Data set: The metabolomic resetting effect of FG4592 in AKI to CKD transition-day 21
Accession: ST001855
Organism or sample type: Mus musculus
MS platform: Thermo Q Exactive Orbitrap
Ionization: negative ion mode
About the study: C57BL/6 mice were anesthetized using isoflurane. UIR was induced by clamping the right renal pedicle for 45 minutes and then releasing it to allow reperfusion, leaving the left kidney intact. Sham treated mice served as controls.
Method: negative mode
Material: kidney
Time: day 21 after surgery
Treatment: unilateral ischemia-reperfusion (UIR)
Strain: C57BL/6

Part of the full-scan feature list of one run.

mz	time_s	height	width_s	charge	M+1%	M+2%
100.932	129	9.3e4	6	-	-	-
243.135	129	9.3e4	8	-	-	-
176.092	129	8.5e4	5	-	-	-
114.933	129	8.2e4	55	-	-	-
132.922	129	8.0e4	5	-	-	-
191.055	129	7.4e4	17	-	-	-
246.098	129	6.3e4	5	-	-	-
303.073	129	5.7e4	9	-	-	-
116.919	129	5.2e4	5	-	-	-
183.076	129	4.1e4	5	-	-	-
203.997	131	5.0e5	13	-	-	-
208.934	131	3.1e5	6	-	-	-
215.032	131	2.7e5	7	-	-	-
210.931	131	1.3e5	4	-	-	-
246.008	131	1.2e5	5	-	-	-
238.048	131	7.8e4	5	-	-	-
94.979	131	4.8e4	7	-	-	-
232.924	131	4.2e4	10	-	-	-
255.233	131	4.2e4	18	-	-	-
178.034	131	3.8e4	6	-	-	-
256.059	131	3.5e4	5	-	-	-
167.020	131	3.4e4	11	-	-	-
131.045	133	5.4e4	18	-	-	-
286.912	133	4.3e4	20	-	-	-
297.119	133	3.9e4	38	-	-	-
137.890	133	5.4e4	56	-	-	-
131.089	133	3.9e5	12	-	-	-
167.045	135	1.1e5	12	-	-	-
104.034	136	5.3e5	6	1	4	-
87.007	136	5.1e5	11	-	-	-
130.050	136	3.1e5	5	-	-	-
145.097	136	2.8e5	12	-	-	-
340.104	136	2.7e5	14	1	25	-
137.023	136	2.6e5	4	-	-	-
130.982	136	2.4e5	16	-	-	-
135.893	136	1.3e5	59	-	-	-
188.034	136	4.0e4	11	-	-	-
127.002	136	3.7e4	13	-	-	-
137.023	138	3.0e5	5	-	-	-
147.029	138	1.7e5	8	-	-	-
104.034	138	4.8e5	29	-	-	-
96.968	138	2.6e5	14	-	-	-
144.065	138	2.5e5	5	-	-	-
210.044	138	4.4e4	11	-	-	-
136.890	139	3.5e5	59	-	-	-
130.982	139	2.3e5	3	-	-	-
255.048	139	4.0e4	10	-	-	-
152.034	140	7.8e4	47	-	-	-
392.066	140	3.9e4	11	-	-	-
292.141	140	3.7e5	16	1	16	-
112.984	141	4.8e5	5	-	-	-
202.108	141	9.8e4	17	-	-	-
350.861	143	4.0e4	38	-	-	-
130.982	144	2.6e5	6	-	-	-
196.909	144	4.5e4	52	-	-	-
147.029	144	1.5e5	17	-	-	-
126.030	144	1.3e5	9	-	-	-
144.065	145	2.2e5	7	-	-	-
138.055	145	1.7e5	29	-	-	-
272.884	146	3.9e5	50	-	-	-
192.911	146	1.7e5	57	-	-	-
274.881	146	3.9e4	25	-	-	-
195.905	146	5.2e5	57	-	-	-
87.007	146	5.0e5	4	-	-	-
137.023	147	2.9e5	6	-	-	-
130.050	147	2.8e5	6	-	-	-
248.023	147	1.5e5	20	-	-	-
235.953	147	6.8e4	37	-	-	-
145.097	148	2.2e5	4	-	-	-
142.050	150	2.9e5	2	-	-	-
117.018	150	2.4e5	5	-	-	-
137.023	150	2.4e5	1	-	-	-
130.982	150	3.0e5	5	-	-	-
137.023	151	2.7e5	4	-	-	-
144.065	151	2.3e5	12	-	-	-
151.025	151	6.8e5	2	-	-	-
112.984	151	4.5e5	1	-	-	-
117.018	151	2.3e5	2	-	-	-
162.041	152	6.5e4	23	-	-	-
145.097	152	2.1e5	4	-	-	-
130.982	153	2.8e5	2	-	-	-
112.984	154	4.2e5	2	-	-	-
130.050	154	2.7e5	7	-	-	-
134.894	154	8.2e5	2	-	-	-
165.018	154	6.8e4	84	-	-	-
258.992	155	5.1e4	7	-	-	-
151.025	155	6.2e5	6	-	-	-
117.018	155	2.3e5	4	-	-	-
242.997	155	1.4e5	6	-	-	-
117.927	155	1.3e5	8	-	-	-
132.899	155	6.9e4	59	-	-	-
126.030	156	1.4e5	10	-	-	-
127.014	156	1.6e5	52	-	-	-
129.037	156	1.6e5	3	-	-	-
112.984	157	4.4e5	4	-	-	-
273.884	157	8.6e4	41	-	-	-
117.018	158	2.3e5	4	-	-	-
112.984	159	4.4e5	6	-	-	-
137.023	160	2.4e5	4	-	-	-
174.076	160	4.5e4	27	-	-	-
